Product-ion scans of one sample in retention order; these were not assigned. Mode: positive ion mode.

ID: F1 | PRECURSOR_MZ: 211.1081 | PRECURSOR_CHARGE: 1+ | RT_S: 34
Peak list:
Peak: 55.0547, Intensity: 15.5
Peak: 70.0654, Intensity: 16.1
Peak: 81.0337, Intensity: 27.1
Peak: 87.0441, Intensity: 19.3
Peak: 101.0598, Intensity: 28.6
Peak: 110.0602, Intensity: 56.3
Peak: 126.0552, Intensity: 20.9
Peak: 133.0763, Intensity: 18.2
Peak: 140.0709, Intensity: 26.7
Peak: 147.0920, Intensity: 35.6
Peak: 163.0867, Intensity: 18.5
Peak: 165.1023, Intensity: 18.5
Peak: 175.0869, Intensity: 32.2
Peak: 185.1037, Intensity: 22.3
Peak: 193.0977, Intensity: 61.6
Peak: 194.0818, Intensity: 21.0
Peak: 195.1132, Intensity: 21.3
Peak: 211.1080, Intensity: 100.0

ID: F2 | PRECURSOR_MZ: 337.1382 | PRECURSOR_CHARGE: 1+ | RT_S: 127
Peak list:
Peak: 55.0547, Intensity: 2.9
Peak: 70.0655, Intensity: 3.8
Peak: 72.0811, Intensity: 10.1
Peak: 84.0810, Intensity: 8.2
Peak: 86.0964, Intensity: 6.1
Peak: 91.8888, Intensity: 4.1
Peak: 95.9192, Intensity: 3.0
Peak: 116.0708, Intensity: 3.6
Peak: 136.0760, Intensity: 5.1
Peak: 139.0398, Intensity: 4.1
Peak: 175.2067, Intensity: 2.9
Peak: 178.0870, Intensity: 3.1
Peak: 179.0814, Intensity: 4.2
Peak: 182.0819, Intensity: 3.4
Peak: 234.1240, Intensity: 4.3
Peak: 313.9614, Intensity: 3.9
Peak: 334.7637, Intensity: 3.6
Peak: 337.1371, Intensity: 100.0

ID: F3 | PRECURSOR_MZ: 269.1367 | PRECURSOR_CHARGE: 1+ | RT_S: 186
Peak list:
Peak: 69.0340, Intensity: 11.8
Peak: 70.0655, Intensity: 9.8
Peak: 81.0702, Intensity: 22.9
Peak: 95.0856, Intensity: 11.1
Peak: 97.0651, Intensity: 12.0
Peak: 107.0857, Intensity: 12.2
Peak: 111.0447, Intensity: 10.6
Peak: 121.0654, Intensity: 11.6
Peak: 121.1016, Intensity: 12.8
Peak: 123.0808, Intensity: 10.9
Peak: 135.0809, Intensity: 11.6
Peak: 138.0921, Intensity: 9.9
Peak: 145.1019, Intensity: 11.2
Peak: 191.1073, Intensity: 10.7
Peak: 191.1438, Intensity: 10.4
Peak: 251.1275, Intensity: 17.5
Peak: 251.1648, Intensity: 24.2
Peak: 269.1363, Intensity: 100.0

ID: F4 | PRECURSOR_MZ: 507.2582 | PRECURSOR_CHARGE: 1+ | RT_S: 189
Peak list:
Peak: 81.0337, Intensity: 8.8
Peak: 86.0966, Intensity: 7.7
Peak: 117.8748, Intensity: 7.8
Peak: 120.0811, Intensity: 23.1
Peak: 120.8676, Intensity: 6.6
Peak: 140.1459, Intensity: 7.1
Peak: 186.1277, Intensity: 7.7
Peak: 211.1133, Intensity: 9.0
Peak: 285.1456, Intensity: 11.8
Peak: 303.1571, Intensity: 11.5
Peak: 311.1622, Intensity: 10.9
Peak: 312.1686, Intensity: 7.3
Peak: 329.1736, Intensity: 11.2
Peak: 369.4505, Intensity: 7.8
Peak: 373.1618, Intensity: 19.9
Peak: 391.1728, Intensity: 13.4
Peak: 407.1884, Intensity: 9.0
Peak: 507.2584, Intensity: 100.0

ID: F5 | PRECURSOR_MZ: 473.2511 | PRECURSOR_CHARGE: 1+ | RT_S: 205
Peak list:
Peak: 65.9659, Intensity: 6.1
Peak: 70.0656, Intensity: 15.7
Peak: 70.9185, Intensity: 6.1
Peak: 78.0510, Intensity: 7.2
Peak: 91.8884, Intensity: 8.3
Peak: 95.0492, Intensity: 7.6
Peak: 116.0708, Intensity: 8.1
Peak: 117.9807, Intensity: 7.3
Peak: 119.9714, Intensity: 7.8
Peak: 125.8381, Intensity: 7.1
Peak: 180.1024, Intensity: 16.4
Peak: 236.2122, Intensity: 8.3
Peak: 244.0970, Intensity: 14.2
Peak: 339.1583, Intensity: 18.4
Peak: 357.1680, Intensity: 14.1
Peak: 455.4576, Intensity: 8.6
Peak: 473.2515, Intensity: 100.0

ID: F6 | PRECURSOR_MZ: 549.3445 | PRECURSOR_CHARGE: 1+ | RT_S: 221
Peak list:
Peak: 83.0856, Intensity: 3.0
Peak: 184.1801, Intensity: 3.3
Peak: 203.0716, Intensity: 3.4
Peak: 227.1544, Intensity: 3.8
Peak: 250.1073, Intensity: 3.5
Peak: 296.8350, Intensity: 3.4
Peak: 299.1757, Intensity: 43.2
Peak: 300.1832, Intensity: 100.0
Peak: 301.1877, Intensity: 18.7
Peak: 302.1949, Intensity: 3.8
Peak: 407.8682, Intensity: 3.3
Peak: 424.2613, Intensity: 7.2
Peak: 425.2655, Intensity: 11.4
Peak: 426.2721, Intensity: 5.5
Peak: 483.0843, Intensity: 3.4
Peak: 549.3439, Intensity: 24.5

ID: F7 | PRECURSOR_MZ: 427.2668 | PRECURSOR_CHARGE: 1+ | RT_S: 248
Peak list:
Peak: 64.0164, Intensity: 4.4
Peak: 101.0600, Intensity: 10.4
Peak: 135.1171, Intensity: 5.2
Peak: 151.0466, Intensity: 4.6
Peak: 269.1213, Intensity: 4.4
Peak: 308.0401, Intensity: 5.2
Peak: 357.0643, Intensity: 4.9
Peak: 399.3443, Intensity: 5.9
Peak: 421.8597, Intensity: 5.8
Peak: 427.2667, Intensity: 100.0

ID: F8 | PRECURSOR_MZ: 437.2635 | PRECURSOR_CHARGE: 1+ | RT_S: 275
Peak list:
Peak: 53.9799, Intensity: 5.3
Peak: 71.0860, Intensity: 5.1
Peak: 89.0596, Intensity: 5.4
Peak: 90.9767, Intensity: 9.8
Peak: 91.8886, Intensity: 10.2
Peak: 95.0857, Intensity: 6.7
Peak: 96.9217, Intensity: 6.5
Peak: 113.0597, Intensity: 7.5
Peak: 153.9843, Intensity: 5.7
Peak: 183.1754, Intensity: 6.6
Peak: 254.0276, Intensity: 5.8
Peak: 295.3011, Intensity: 6.7
Peak: 376.9653, Intensity: 6.4
Peak: 385.2780, Intensity: 7.0
Peak: 437.2639, Intensity: 100.0

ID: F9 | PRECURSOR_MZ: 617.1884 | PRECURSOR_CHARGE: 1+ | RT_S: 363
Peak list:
Peak: 59.9097, Intensity: 5.7
Peak: 73.9219, Intensity: 5.9
Peak: 78.0466, Intensity: 5.1
Peak: 83.9604, Intensity: 6.3
Peak: 90.9765, Intensity: 5.3
Peak: 91.8900, Intensity: 5.6
Peak: 98.9375, Intensity: 5.7
Peak: 120.0605, Intensity: 5.5
Peak: 210.2564, Intensity: 5.5
Peak: 232.2861, Intensity: 6.1
Peak: 259.8252, Intensity: 5.9
Peak: 345.2378, Intensity: 100.0
Peak: 346.2414, Intensity: 17.9
Peak: 354.8730, Intensity: 5.7
Peak: 413.2264, Intensity: 11.3
Peak: 470.4280, Intensity: 5.7
Peak: 470.7332, Intensity: 5.5
Peak: 579.2533, Intensity: 6.3

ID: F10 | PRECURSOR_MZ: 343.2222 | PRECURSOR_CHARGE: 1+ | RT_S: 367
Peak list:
Peak: 60.0449, Intensity: 4.5
Peak: 69.0702, Intensity: 4.3
Peak: 80.9481, Intensity: 7.6
Peak: 83.0857, Intensity: 4.3
Peak: 89.0598, Intensity: 7.7
Peak: 90.9767, Intensity: 9.5
Peak: 95.0857, Intensity: 7.2
Peak: 99.8983, Intensity: 3.5
Peak: 109.1012, Intensity: 4.5
Peak: 139.1399, Intensity: 4.0
Peak: 163.0757, Intensity: 5.8
Peak: 184.8893, Intensity: 5.8
Peak: 235.2359, Intensity: 3.4
Peak: 290.9767, Intensity: 4.0
Peak: 325.1647, Intensity: 4.1
Peak: 326.3051, Intensity: 4.1
Peak: 343.2223, Intensity: 100.0

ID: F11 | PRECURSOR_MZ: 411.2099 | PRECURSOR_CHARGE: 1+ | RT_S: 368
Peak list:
Peak: 80.9481, Intensity: 4.3
Peak: 123.0804, Intensity: 4.0
Peak: 147.1167, Intensity: 3.4
Peak: 294.2794, Intensity: 3.7
Peak: 301.1256, Intensity: 4.7
Peak: 301.1410, Intensity: 3.8
Peak: 343.2221, Intensity: 100.0
Peak: 344.2255, Intensity: 17.8
Peak: 345.2376, Intensity: 47.6
Peak: 395.1291, Intensity: 3.6

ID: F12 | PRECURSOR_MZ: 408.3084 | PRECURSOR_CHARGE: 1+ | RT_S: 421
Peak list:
Peak: 81.0187, Intensity: 100.0
Peak: 89.0598, Intensity: 6.4
Peak: 94.0264, Intensity: 29.5
Peak: 108.0420, Intensity: 5.7
Peak: 122.0578, Intensity: 9.7
Peak: 136.0735, Intensity: 6.9
Peak: 150.0892, Intensity: 13.3
Peak: 164.1046, Intensity: 10.6
Peak: 178.1205, Intensity: 12.9
Peak: 192.1363, Intensity: 9.8
Peak: 195.1234, Intensity: 5.6
Peak: 206.1519, Intensity: 10.2
Peak: 221.1751, Intensity: 24.6
Peak: 222.1778, Intensity: 4.2
Peak: 248.1620, Intensity: 6.0
Peak: 250.1778, Intensity: 66.6
Peak: 251.1818, Intensity: 9.5
Peak: 266.1725, Intensity: 16.0

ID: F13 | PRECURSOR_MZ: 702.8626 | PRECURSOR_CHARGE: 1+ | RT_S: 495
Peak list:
Peak: 90.9767, Intensity: 50.6
Peak: 158.9642, Intensity: 59.2
Peak: 226.9516, Intensity: 100.0
Peak: 227.9549, Intensity: 3.0
Peak: 294.9391, Intensity: 4.8
Peak: 362.9265, Intensity: 10.5

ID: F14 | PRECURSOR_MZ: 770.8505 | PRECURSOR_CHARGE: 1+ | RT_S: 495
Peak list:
Peak: 90.9767, Intensity: 48.0
Peak: 158.9642, Intensity: 54.5
Peak: 226.9516, Intensity: 100.0
Peak: 294.9388, Intensity: 4.2
Peak: 362.9262, Intensity: 13.0
Peak: 430.9136, Intensity: 3.2

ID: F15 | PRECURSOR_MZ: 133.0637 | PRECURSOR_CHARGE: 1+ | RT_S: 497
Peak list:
Peak: 64.9276, Intensity: 3.5
Peak: 65.0263, Intensity: 3.1
Peak: 86.0965, Intensity: 4.9
Peak: 88.0043, Intensity: 6.9
Peak: 89.0020, Intensity: 100.0
Peak: 90.0008, Intensity: 17.4
Peak: 91.0005, Intensity: 3.4
Peak: 92.0368, Intensity: 5.0
Peak: 93.0448, Intensity: 5.2
Peak: 98.0073, Intensity: 45.6
Peak: 99.0061, Intensity: 10.6
Peak: 101.0120, Intensity: 4.0
Peak: 117.9597, Intensity: 36.2
Peak: 118.9675, Intensity: 4.3
Peak: 119.9573, Intensity: 5.4
Peak: 123.9646, Intensity: 3.2
Peak: 133.0638, Intensity: 20.6

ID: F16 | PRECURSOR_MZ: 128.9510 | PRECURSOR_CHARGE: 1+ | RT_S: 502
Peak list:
Peak: 77.9990, Intensity: 13.8
Peak: 84.0446, Intensity: 4.4
Peak: 86.0065, Intensity: 6.0
Peak: 87.0042, Intensity: 100.0
Peak: 88.9527, Intensity: 3.4
Peak: 96.0094, Intensity: 8.4
Peak: 98.0137, Intensity: 3.8
Peak: 111.9685, Intensity: 4.0
Peak: 112.9670, Intensity: 9.0
Peak: 113.9639, Intensity: 64.2
